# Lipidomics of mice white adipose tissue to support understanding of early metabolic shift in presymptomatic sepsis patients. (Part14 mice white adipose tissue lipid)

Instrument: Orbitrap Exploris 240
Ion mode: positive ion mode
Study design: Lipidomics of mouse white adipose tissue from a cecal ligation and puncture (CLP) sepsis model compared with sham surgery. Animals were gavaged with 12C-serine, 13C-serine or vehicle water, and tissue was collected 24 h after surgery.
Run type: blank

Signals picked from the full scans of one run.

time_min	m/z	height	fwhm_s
13.33	795.363	5.1e5	7
13.33	794.210	5.1e5	9
13.33	848.625	5.1e5	7
13.33	821.479	4.8e5	8
13.33	828.609	4.8e5	10
13.33	837.616	4.8e5	10
13.33	783.910	4.6e5	9
13.33	919.675	4.5e5	5
13.33	794.335	4.4e5	9
13.33	852.250	4.4e5	5
13.33	815.976	4.3e5	6
13.33	888.652	4.2e5	10
13.33	778.912	4.2e5	17
13.33	741.549	4.0e5	13
13.33	826.608	3.9e5	9
13.33	874.266	3.7e5	7
13.33	822.607	3.7e5	9
13.33	801.923	3.5e5	7
13.33	839.494	3.4e5	5
13.33	841.369	3.4e5	3
13.33	846.744	3.4e5	5
13.33	846.874	3.2e5	7
13.33	758.115	3.2e5	7
13.33	790.249	3.1e5	7
13.33	740.219	3.1e5	13
13.33	986.143	3.1e5	5
13.33	770.447	3.0e5	8
13.33	1184.125	2.9e5	7
13.33	829.053	2.8e5	6
13.34	819.482	6.4e5	5
13.34	823.106	6.2e5	8
13.34	775.908	5.9e5	7
13.34	808.594	5.9e5	13
13.34	795.589	5.8e5	7
13.34	751.557	5.3e5	11
13.34	783.078	5.2e5	6
13.34	780.575	5.1e5	9
13.34	762.563	4.9e5	7
13.34	774.127	4.7e5	7
13.34	801.810	4.7e5	5
